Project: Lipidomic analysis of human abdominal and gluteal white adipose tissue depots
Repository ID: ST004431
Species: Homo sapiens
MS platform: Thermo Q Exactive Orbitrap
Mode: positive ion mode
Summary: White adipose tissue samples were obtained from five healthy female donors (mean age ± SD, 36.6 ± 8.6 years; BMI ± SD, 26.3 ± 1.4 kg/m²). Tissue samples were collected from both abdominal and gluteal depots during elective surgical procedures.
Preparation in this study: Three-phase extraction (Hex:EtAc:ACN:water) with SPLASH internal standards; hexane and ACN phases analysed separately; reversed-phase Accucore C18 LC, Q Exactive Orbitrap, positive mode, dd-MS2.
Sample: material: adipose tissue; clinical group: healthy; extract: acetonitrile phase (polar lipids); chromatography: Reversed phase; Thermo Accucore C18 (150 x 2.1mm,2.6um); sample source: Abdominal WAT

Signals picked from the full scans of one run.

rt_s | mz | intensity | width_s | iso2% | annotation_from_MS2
45 | 316.2117 | 2.1e8 | 8 | - |
45 | 599.3908 | 7.5e7 | 8 | - |
45 | 300.1989 | 5.2e7 | 8 | - |
45 | 485.3591 | 3.0e7 | 8 | - | C26H49N2O6+
45 | 346.2225 | 1.4e7 | 8 | - | C17H32NO6+
45 | 360.2382 | 1.3e7 | 8 | - | C18H34NO6+
45 | 302.1964 | 9.0e6 | 8 | - | C15H28NO5+
45 | 441.3329 | 8.9e6 | 8 | - | C24H45N2O5+
45 | 372.2201 | 3.6e6 | 8 | - |
45 | 557.3706 | 2.9e6 | 10 | - |
45 | 390.2488 | 1.7e6 | 13 | - |
45 | 420.8854 | 8.9e5 | 10 | - |
45 | 388.2547 | 8.4e5 | 10 | - |
45 | 330.2278 | 8.1e5 | 13 | - |
45 | 432.2812 | 7.1e5 | 8 | - |
45 | 274.2013 | 6.0e5 | 8 | - |
45 | 520.3334 | 5.6e5 | 10 | - |
45 | 476.3074 | 5.6e5 | 8 | - |
45 | 294.9396 | 5.4e5 | 8 | - |
45 | 352.8976 | 5.1e5 | 10 | - |
48 | 257.1628 | 2.5e8 | 8 | - |
48 | 491.3367 | 1.1e8 | 8 | - |
48 | 273.1368 | 3.8e7 | 8 | 7 |
48 | 272.1860 | 2.4e7 | 10 | - | C14H26NO4+
48 | 294.2293 | 3.9e6 | 8 | - |
48 | 305.1575 | 2.6e6 | 10 | - |
48 | 268.1912 | 2.1e6 | 10 | - | C15H26NO3+
48 | 298.1896 | 1.9e6 | 8 | - |
48 | 283.1756 | 1.4e6 | 10 | - |
48 | 430.9146 | 1.2e6 | 10 | - |
48 | 344.2279 | 1.1e6 | 10 | - |
48 | 362.9265 | 1.1e6 | 10 | - |
48 | 498.9020 | 8.3e5 | 10 | - |
48 | 488.8731 | 5.2e5 | 16 | - |
51 | 713.4231 | 4.3e6 | 13 | - |
51 | 430.2446 | 3.0e6 | 13 | - |
51 | 357.2152 | 1.8e6 | 13 | - |
51 | 306.2070 | 7.4e5 | 10 | - | C18H28NO3+
51 | 296.1862 | 6.3e5 | 8 | - | C16H26NO4+
53 | 251.1760 | 1.5e7 | 11 | - | Lidocaine-N-Oxide, C14H22N2O2 [M+H]+
53 | 393.2520 | 2.1e6 | 11 | - |
53 | 273.1677 | 1.3e6 | 11 | - |
53 | 262.2190 | 1.1e6 | 8 | - |
53 | 838.5437 | 8.2e5 | 16 | - |
53 | 309.2277 | 6.5e5 | 8 | - | C15H33O6+
53 | 264.2327 | 5.8e5 | 8 | - |
53 | 314.2330 | 5.4e5 | 13 | - | C17H32NO4+
56 | 251.1854 | 9.4e5 | 11 | 58 |
56 | 299.1108 | 7.8e5 | 8 | - |
59 | 498.8047 | 4.6e6 | 24 | - |
59 | 419.7756 | 3.0e6 | 27 | - |
59 | 290.2503 | 2.0e6 | 11 | - |
59 | 261.1103 | 1.8e6 | 11 | - |
59 | 882.5695 | 1.3e6 | 24 | 17 |
59 | 996.6015 | 8.3e5 | 21 | 27 |
59 | 294.8616 | 7.1e5 | 29 | - |
61 | 262.2381 | 2.5e7 | 8 | - |
61 | 441.7887 | 8.0e6 | 24 | - |
61 | 469.2554 | 3.6e6 | 11 | - |
61 | 260.2589 | 2.9e6 | 8 | - | C15H34NO2+
61 | 514.3129 | 1.7e6 | 11 | - |
61 | 362.7594 | 7.9e5 | 27 | - |
61 | 267.1958 | 7.1e5 | 16 | - | C16H27O3+
61 | 463.8023 | 6.9e5 | 32 | - |
61 | 475.2428 | 6.8e5 | 11 | - |
61 | 434.7811 | 5.4e5 | 24 | - |
64 | 393.2865 | 1.5e7 | 8 | - | C21H37N4O3+
64 | 376.2600 | 6.6e6 | 8 | - | C21H34N3O3+
64 | 421.3180 | 4.5e6 | 8 | - |
64 | 384.7727 | 2.2e6 | 35 | - |
64 | 327.0085 | 2.2e6 | 8 | - |
64 | 453.2604 | 1.5e6 | 13 | - |
64 | 318.1916 | 1.2e6 | 8 | - |
64 | 277.1781 | 8.4e5 | 16 | - |
64 | 331.0024 | 7.5e5 | 8 | - |
64 | 255.1960 | 5.5e5 | 16 | - |
64 | 300.2539 | 5.4e5 | 16 | - |
67 | 274.2744 | 3.1e8 | 8 | 2 |
67 | 460.2701 | 1.7e8 | 8 | 4 | C26H38NO6+
67 | 415.2122 | 1.3e8 | 8 | 5 |
67 | 432.2389 | 9.7e7 | 8 | 4 |
67 | 286.1442 | 2.7e7 | 11 | - | Piperine, C17H19NO3 [M+H]+
67 | 459.2477 | 2.1e7 | 11 | - |
67 | 437.1942 | 1.2e7 | 8 | - |
67 | 475.2214 | 1.1e7 | 8 | - |
67 | 453.1683 | 9.1e6 | 8 | - |
67 | 446.2546 | 8.9e6 | 8 | - | C25H36NO6+
67 | 318.3007 | 7.5e6 | 8 | - | C18H40NO3+
67 | 281.1387 | 4.6e6 | 8 | - | C15H21O5+
67 | 318.2814 | 3.8e6 | 11 | - |
67 | 649.3857 | 3.7e6 | 8 | - |
67 | 322.2380 | 2.5e6 | 13 | - |
67 | 397.2018 | 1.7e6 | 8 | - |
67 | 474.2861 | 1.5e6 | 8 | - |
67 | 295.1180 | 1.4e6 | 8 | - |
67 | 850.5433 | 1.3e6 | 16 | 17 |
67 | 425.7756 | 1.2e6 | 19 | - |
67 | 504.2775 | 9.6e5 | 8 | - |
67 | 439.3146 | 7.8e5 | 11 | - |
67 | 461.3271 | 6.5e5 | 13 | - |
69 | 454.2921 | 5.4e7 | 11 | - | C23H40N3O6+
69 | 482.3234 | 1.5e7 | 11 | - |
69 | 381.2027 | 1.3e7 | 11 | - |
69 | 325.1399 | 1.0e7 | 11 | - |
69 | 486.2665 | 9.4e6 | 11 | - |
69 | 458.2350 | 3.6e6 | 11 | - |
69 | 485.2704 | 2.6e6 | 11 | - |
69 | 567.3651 | 2.2e6 | 11 | - |
69 | 441.2083 | 2.2e6 | 11 | - |
69 | 772.5427 | 1.0e6 | 13 | - |
69 | 498.2991 | 8.9e5 | 16 | - |
69 | 260.2225 | 5.7e5 | 24 | - |
69 | 816.5705 | 5.4e5 | 13 | - |
69 | 417.3015 | 5.4e5 | 13 | - |
72 | 312.1599 | 6.9e6 | 8 | - |
72 | 728.5165 | 1.1e6 | 16 | - |
72 | 269.2116 | 7.8e5 | 27 | - |
72 | 314.2694 | 6.6e5 | 27 | 44 | C18H36NO3+
75 | 640.4641 | 1.9e6 | 16 | - |
75 | 684.4904 | 1.6e6 | 16 | - |
75 | 321.2428 | 5.8e5 | 11 | - |
75 | 254.2483 | 5.5e5 | 13 | - | C16H32NO+
77 | 290.2695 | 3.6e7 | 13 | 2 | C16H36NO3+
77 | 425.3171 | 3.6e7 | 11 | 4 | C27H41N2O2+
77 | 272.2590 | 6.3e6 | 13 | - | C16H34NO2+
77 | 387.1938 | 3.5e6 | 11 | - |
77 | 596.4381 | 2.1e6 | 13 | 9 |
77 | 552.4119 | 2.0e6 | 16 | 6 |
77 | 307.2484 | 9.5e5 | 8 | - | C16H35O5+
77 | 343.2960 | 8.7e5 | 13 | - | C19H39N2O3+
77 | 409.1758 | 7.9e5 | 11 | - |
77 | 433.2554 | 6.2e5 | 11 | - |
77 | 288.2539 | 5.5e5 | 13 | - |
80 | 508.3856 | 1.6e6 | 21 | - |
83 | 385.3180 | 1.6e6 | 11 | - |
83 | 464.3593 | 1.3e6 | 16 | - |
83 | 327.0787 | 8.9e5 | 11 | - |
83 | 420.3329 | 8.6e5 | 19 | - |
85 | 304.3004 | 3.1e6 | 11 | - | C21H38N [M]+
88 | 320.2074 | 8.4e5 | 11 | - |
91 | 294.2071 | 1.3e7 | 8 | - | C17H28NO3+
91 | 322.2383 | 8.8e6 | 8 | - |
91 | 277.1805 | 1.5e6 | 11 | - |
91 | 315.1364 | 5.1e5 | 13 | - |
93 | 365.1367 | 1.5e6 | 11 | - |
93 | 388.2127 | 1.4e6 | 11 | - |
93 | 343.1548 | 7.4e5 | 11 | - | C20H23O5+
99 | 346.3322 | 5.0e5 | 13 | - |
101 | 358.2018 | 1.4e7 | 11 | - | C21H28NO4+
101 | 313.1439 | 1.2e7 | 11 | - |
101 | 335.1258 | 1.1e7 | 11 | - |
101 | 302.3059 | 1.0e7 | 11 | - |
101 | 351.0999 | 6.8e6 | 11 | - |
101 | 288.2539 | 1.4e6 | 11 | - | Lauryl diethanolamide, C16H33NO3 [M+H]+
104 | 672.3871 | 2.1e6 | 8 | - |
104 | 677.3422 | 1.1e6 | 8 | - |
104 | 700.4182 | 7.2e5 | 8 | - |
109 | 258.2797 | 1.8e6 | 11 | - |
109 | 608.3918 | 8.2e5 | 11 | - |
109 | 613.3473 | 5.5e5 | 8 | - |
112 | 267.1725 | 4.4e6 | 11 | - | C12H28O4P+
115 | 301.1416 | 1.4e7 | 11 | - |
115 | 279.1597 | 8.1e6 | 11 | - | C16H23O4+
115 | 324.2175 | 3.5e6 | 11 | - | C18H30NO4+
115 | 317.1156 | 1.8e6 | 11 | - |
115 | 318.3009 | 1.7e6 | 11 | - |
115 | 468.3907 | 5.7e5 | 13 | - |
117 | 399.2516 | 1.7e6 | 11 | - | C18H40O7P+
117 | 300.2904 | 1.1e6 | 13 | - | C18H38NO2+
117 | 273.1855 | 6.2e5 | 11 | - |
117 | 371.3275 | 5.0e5 | 13 | - | C21H43N2O3+
123 | 705.4884 | 1.0e6 | 8 | - |
123 | 727.5016 | 6.3e5 | 11 | - |
125 | 683.4752 | 1.3e6 | 11 | - |
128 | 639.4489 | 1.7e6 | 8 | - |
128 | 661.4620 | 1.5e6 | 11 | - |
128 | 332.3317 | 1.3e6 | 11 | - | C23H42N [M]+
131 | 617.4358 | 2.1e6 | 8 | - |
131 | 291.2535 | 6.4e5 | 16 | - |
133 | 595.4227 | 2.1e6 | 8 | - |
133 | 678.4801 | 9.7e5 | 11 | - |
133 | 778.4499 | 8.8e5 | 11 | - |
136 | 573.4096 | 1.9e6 | 11 | - |
136 | 634.4538 | 1.7e6 | 13 | - | Nonoxynol-9, C33H60O10 [M+NH4]+
139 | 551.3965 | 1.7e6 | 11 | - |
141 | 590.4275 | 2.1e6 | 11 | 8 |
141 | 425.2154 | 1.2e6 | 11 | - |
141 | 529.3834 | 1.2e6 | 11 | - |
141 | 403.2335 | 1.0e6 | 11 | - |
141 | 544.3412 | 8.5e5 | 13 | - | LPC 20:4, C28H50NO7P [M+H]+
141 | 448.2916 | 7.0e5 | 11 | - |
144 | 546.4013 | 2.6e6 | 11 | 6 | C29H56NO8+
144 | 507.3702 | 1.1e6 | 11 | - |
144 | 258.2433 | 9.9e5 | 11 | - | C15H32NO2+
147 | 485.3574 | 8.5e5 | 11 | - |
149 | 520.3411 | 2.6e6 | 13 | 4 | LPC 18:2, C26H50NO7P [M+H]+
149 | 502.3750 | 2.6e6 | 13 | - |
149 | 368.2802 | 1.1e6 | 8 | - | C21H38NO4+
149 | 502.2941 | 1.0e6 | 11 | - |
149 | 463.3438 | 6.7e5 | 11 | - |
